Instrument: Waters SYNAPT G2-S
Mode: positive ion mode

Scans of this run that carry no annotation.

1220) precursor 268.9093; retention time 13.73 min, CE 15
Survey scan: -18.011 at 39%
- 132.9039 / 100
- 133.9038 / 39
- 149.9066 / 74
- 158.8832 / 46
- 169.8684 / 46
- 184.8627 / 49
- 185.8784 / 35
- 187.8820 / 77
- 192.0859 / 39
- 202.8645 / 33
- 204.8347 / 51
- 214.8828 / 72
- 221.8377 / 41
- 250.8397 / 41

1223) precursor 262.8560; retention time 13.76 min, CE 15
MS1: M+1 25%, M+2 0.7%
- 113.9667 / 10
- 132.9032 / 35
- 133.9122 / 88
- 135.0338 / 11
- 139.0908 / 14
- 143.8600 / 10
- 150.9141 / 18
- 151.1713 / 10
- 151.9224 / 100
- 152.8345 / 11
- 152.9215 / 14
- 165.0532 / 10
- 241.7544 / 11
- 257.7892 / 13

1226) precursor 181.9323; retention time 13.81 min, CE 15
- 100.9598 / 100
- 116.9324 / 63
- 118.9665 / 40
- 121.9510 / 73
- 124.8961 / 36
- 126.8921 / 34
- 135.1169 / 91
- 139.9897 / 86
- 144.9715 / 39
- 148.1002 / 80
- 149.0050 / 41

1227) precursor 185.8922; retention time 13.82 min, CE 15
- 130.0650 / 100
- 139.4545 / 86
- 150.9054 / 90
- 152.4420 / 95

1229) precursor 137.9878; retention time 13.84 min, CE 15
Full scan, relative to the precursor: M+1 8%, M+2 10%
- 112.9030 / 59
- 119.1275 / 100
- 127.1501 / 72
- 130.0124 / 75

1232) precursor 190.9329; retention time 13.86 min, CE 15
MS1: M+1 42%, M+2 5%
- 112.0059 / 75
- 124.9151 / 100
- 132.9055 / 50
- 163.8774 / 59
- 176.8957 / 56

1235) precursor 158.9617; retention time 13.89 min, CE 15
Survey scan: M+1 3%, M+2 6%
- 114.9603 / 52
- 146.8873 / 100
- 149.9300 / 66
- 155.0609 / 69

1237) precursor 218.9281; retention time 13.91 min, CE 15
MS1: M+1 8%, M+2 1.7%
- 118.9180 / 42
- 132.9052 / 75
- 132.9572 / 47
- 134.9187 / 50
- 136.9211 / 47
- 136.9335 / 61
- 143.0691 / 69
- 144.8610 / 42
- 147.9105 / 42
- 151.9228 / 100
- 169.9318 / 56
- 176.9008 / 56
- 179.1030 / 58
- 207.9482 / 53

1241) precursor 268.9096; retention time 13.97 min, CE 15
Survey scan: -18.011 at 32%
- 102.9153 / 85
- 123.1165 / 78
- 131.9230 / 67
- 132.9048 / 78
- 144.8684 / 60
- 148.9205 / 63
- 187.0282 / 100
- 190.8788 / 57
- 196.9287 / 85
- 198.9304 / 72
- 224.8853 / 57
- 226.1107 / 57
- 247.9381 / 62
- 264.8011 / 71

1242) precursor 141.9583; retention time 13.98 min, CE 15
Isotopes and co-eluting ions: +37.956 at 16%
- 104.0506 / 100
- 113.8379 / 79

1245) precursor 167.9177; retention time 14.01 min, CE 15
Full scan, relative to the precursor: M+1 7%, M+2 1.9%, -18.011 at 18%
- 109.9545 / 35
- 112.9575 / 100
- 130.9579 / 68
- 151.4714 / 25

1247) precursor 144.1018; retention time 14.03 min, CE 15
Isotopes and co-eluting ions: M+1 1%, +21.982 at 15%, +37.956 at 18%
- 100.0084 / 18
- 128.8786 / 25
- 129.1350 / 26
- 130.0087 / 26
- 133.8344 / 19
- 141.1177 / 24
- 144.1053 / 100

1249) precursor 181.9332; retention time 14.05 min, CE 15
- 139.9838 / 49
- 176.8353 / 46
- 176.8978 / 100

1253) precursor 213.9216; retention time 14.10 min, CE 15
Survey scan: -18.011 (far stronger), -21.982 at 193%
- 110.0806 / 57
- 113.9413 / 48
- 114.9136 / 94
- 133.9109 / 100
- 136.9266 / 52
- 151.8941 / 48
- 156.9095 / 61
- 156.9632 / 87
- 164.9386 / 45
- 169.9142 / 54
- 208.8934 / 87

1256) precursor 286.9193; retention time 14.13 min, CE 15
- 113.9070 / 35
- 126.8769 / 21
- 128.0711 / 16
- 132.9018 / 20
- 151.9902 / 33
- 190.8728 / 18
- 192.8731 / 55
- 209.8691 / 30
- 209.8745 / 100
- 209.9352 / 18
- 211.8711 / 22
- 212.1036 / 16
- 219.8991 / 16
- 247.8893 / 22

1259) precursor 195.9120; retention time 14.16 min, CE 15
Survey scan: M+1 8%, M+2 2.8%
- 108.8627 / 29
- 115.9424 / 67
- 120.9525 / 73
- 121.0487 / 100
- 132.9081 / 63
- 138.9479 / 60
- 142.9162 / 31
- 161.2120 / 71
- 161.9365 / 33
- 162.0383 / 79
- 182.8069 / 77
- 188.7739 / 50
- 189.9621 / 37
- 191.1810 / 37

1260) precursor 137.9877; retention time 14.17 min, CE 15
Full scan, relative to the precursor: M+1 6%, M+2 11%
- 110.0577 / 100
- 132.7936 / 68

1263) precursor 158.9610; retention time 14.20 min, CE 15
- 117.9347 / 100

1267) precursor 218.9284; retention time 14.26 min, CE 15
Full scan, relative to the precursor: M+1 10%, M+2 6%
- 118.9200 / 64
- 120.8404 / 57
- 135.1186 / 36
- 136.9294 / 100
- 142.0110 / 30
- 143.0717 / 34
- 151.9222 / 38
- 162.8346 / 26
- 167.9383 / 32
- 204.0781 / 42
- 204.0829 / 20

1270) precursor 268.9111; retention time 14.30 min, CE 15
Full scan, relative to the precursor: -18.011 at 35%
- 135.9790 / 88
- 136.1381 / 89
- 138.9647 / 44
- 140.9128 / 44
- 142.9243 / 52
- 149.9072 / 68
- 166.9344 / 73
- 167.9119 / 56
- 181.9020 / 79
- 198.9289 / 48
- 210.8834 / 100
- 252.0880 / 59
- 263.7943 / 52
- 264.7948 / 45

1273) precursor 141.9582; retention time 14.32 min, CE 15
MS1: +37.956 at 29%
- 102.0113 / 100

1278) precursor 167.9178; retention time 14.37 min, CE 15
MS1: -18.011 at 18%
- 101.0204 / 71
- 126.9709 / 48
- 132.9052 / 100

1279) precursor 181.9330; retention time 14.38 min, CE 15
- 100.9318 / 100
- 100.9589 / 93
- 165.9042 / 93

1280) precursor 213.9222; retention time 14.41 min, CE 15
- 116.9349 / 60
- 121.0688 / 51
- 129.0699 / 100
- 131.9496 / 49
- 132.9059 / 49
- 133.9106 / 43
- 151.9255 / 63
- 152.1858 / 49

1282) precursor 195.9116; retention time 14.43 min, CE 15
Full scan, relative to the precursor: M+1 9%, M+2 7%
- 136.0766 / 51
- 136.9328 / 42
- 138.0632 / 28
- 138.9492 / 17
- 139.8765 / 18
- 140.9491 / 39
- 149.8515 / 42
- 154.8405 / 25
- 154.9317 / 19
- 156.9608 / 22
- 167.9287 / 100
- 170.9757 / 20
- 173.2036 / 67

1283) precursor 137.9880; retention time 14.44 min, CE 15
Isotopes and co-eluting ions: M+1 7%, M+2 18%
- 100.9315 / 46
- 103.0083 / 100
- 103.0504 / 36

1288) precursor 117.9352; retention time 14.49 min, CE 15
- 102.8638 / 63
- 103.9341 / 100
- 108.0251 / 89
- 112.8523 / 85

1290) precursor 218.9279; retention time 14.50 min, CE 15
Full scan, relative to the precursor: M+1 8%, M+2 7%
- 114.9348 / 44
- 120.9525 / 47
- 128.0614 / 73
- 130.9258 / 56
- 132.9042 / 38
- 133.0269 / 35
- 136.9309 / 100
- 139.0071 / 40
- 140.0474 / 27
- 143.0744 / 44
- 169.9349 / 58
- 188.0811 / 47
- 200.0696 / 33
- 207.0321 / 64

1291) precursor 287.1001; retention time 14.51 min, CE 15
- 111.8915 / 15
- 113.9060 / 14
- 171.8559 / 11
- 172.8959 / 12
- 193.8708 / 22
- 201.8899 / 11
- 209.8743 / 100
- 210.8745 / 40
- 210.9209 / 12
- 211.8655 / 16
- 227.8810 / 21
- 227.9022 / 11
- 228.8818 / 12
- 255.9300 / 12

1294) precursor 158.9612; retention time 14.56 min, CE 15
- 113.9628 / 67
- 118.0412 / 100
- 135.0521 / 29

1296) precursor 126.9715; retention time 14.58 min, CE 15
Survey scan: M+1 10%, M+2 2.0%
- 126.0950 / 100

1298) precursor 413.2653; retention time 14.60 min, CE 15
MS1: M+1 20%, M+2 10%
- 247.8378 / 40
- 248.8227 / 42
- 249.8336 / 94
- 257.7923 / 77
- 264.7971 / 52
- 278.2883 / 44
- 278.7625 / 52
- 295.8568 / 46
- 300.7655 / 85
- 307.8741 / 50
- 311.8406 / 60
- 336.2871 / 100
- 357.7902 / 50
- 413.2655 / 67

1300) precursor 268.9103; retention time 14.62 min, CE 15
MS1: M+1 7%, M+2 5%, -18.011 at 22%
- 108.9640 / 58
- 114.1414 / 58
- 132.9024 / 65
- 146.0314 / 51
- 153.8252 / 51
- 159.1149 / 56
- 166.9336 / 98
- 190.1098 / 58
- 198.9275 / 51
- 198.9339 / 64
- 206.8246 / 75
- 210.8767 / 62
- 247.0519 / 85
- 250.1804 / 100

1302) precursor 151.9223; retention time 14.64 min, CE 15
- 111.9689 / 100

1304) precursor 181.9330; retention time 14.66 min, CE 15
- 109.9711 / 57
- 125.0741 / 84
- 155.1181 / 76
- 169.0642 / 100

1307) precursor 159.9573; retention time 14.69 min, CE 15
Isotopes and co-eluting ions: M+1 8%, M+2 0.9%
- 118.0648 / 100
- 145.0975 / 90

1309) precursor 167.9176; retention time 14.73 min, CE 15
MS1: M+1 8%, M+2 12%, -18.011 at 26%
- 122.0978 / 100

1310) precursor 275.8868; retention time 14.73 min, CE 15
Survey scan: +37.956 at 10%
- 133.9108 / 53
- 136.9330 / 32
- 149.9087 / 100
- 150.9159 / 45
- 151.9202 / 42
- 154.9660 / 36
- 171.8562 / 58
- 171.9157 / 45
- 176.9116 / 30
- 190.1136 / 39
- 192.8704 / 30
- 195.9113 / 53
- 201.0488 / 94
- 202.8831 / 30

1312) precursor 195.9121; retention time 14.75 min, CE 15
- 101.0528 / 34
- 118.9193 / 20
- 124.8991 / 23
- 127.8531 / 22
- 131.0002 / 24
- 135.8457 / 47
- 138.0659 / 39
- 138.9609 / 27
- 150.9060 / 31
- 156.9785 / 26
- 172.9129 / 22
- 176.0155 / 22
- 187.0001 / 100

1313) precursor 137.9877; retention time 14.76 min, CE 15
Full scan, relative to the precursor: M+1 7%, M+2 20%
- 113.3306 / 100

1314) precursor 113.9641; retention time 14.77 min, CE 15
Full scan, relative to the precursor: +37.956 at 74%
- 104.2865 / 100

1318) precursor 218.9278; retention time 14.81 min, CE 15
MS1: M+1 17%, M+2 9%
- 106.9700 / 78
- 111.8881 / 46
- 115.0546 / 42
- 122.9489 / 71
- 123.8938 / 62
- 131.0696 / 44
- 132.9687 / 93
- 151.9245 / 80
- 152.0359 / 58
- 172.0510 / 58
- 176.1539 / 91
- 191.0022 / 71
- 200.9434 / 58
- 202.0872 / 100

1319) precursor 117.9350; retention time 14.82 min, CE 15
- 111.2169 / 100

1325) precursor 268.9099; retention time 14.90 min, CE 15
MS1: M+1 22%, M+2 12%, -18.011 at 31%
- 133.9016 / 45
- 149.9406 / 45
- 155.8621 / 45
- 156.1494 / 69
- 161.9005 / 52
- 173.1229 / 41
- 185.9388 / 30
- 188.9124 / 45
- 198.9336 / 44
- 200.9454 / 39
- 204.9424 / 41
- 210.8818 / 100
- 219.7905 / 62
- 254.7316 / 36

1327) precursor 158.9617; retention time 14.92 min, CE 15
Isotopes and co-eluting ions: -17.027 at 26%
- 113.9638 / 58
- 120.5740 / 100

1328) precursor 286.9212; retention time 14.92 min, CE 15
- 128.8715 / 9
- 131.9664 / 18
- 145.8734 / 9
- 148.9227 / 15
- 185.9124 / 10
- 193.9317 / 11
- 209.8732 / 100
- 210.8725 / 25
- 210.8863 / 21
- 227.8842 / 30
- 245.8912 / 10
- 245.8970 / 12
- 251.9004 / 9
- 270.0724 / 8

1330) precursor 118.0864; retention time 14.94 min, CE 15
- 118.1884 / 38
- 118.5461 / 100
- 118.5570 / 33

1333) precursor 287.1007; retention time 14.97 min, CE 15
- 154.0991 / 9
- 157.8966 / 8
- 196.8844 / 9
- 200.8215 / 7
- 207.9103 / 10
- 209.8730 / 100
- 210.8733 / 30
- 210.8799 / 22
- 227.8831 / 10
- 229.8764 / 9
- 230.8730 / 19
- 232.2336 / 9
- 238.1225 / 9
- 258.0944 / 9

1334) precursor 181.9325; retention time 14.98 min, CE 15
- 115.9678 / 100
- 136.9317 / 100
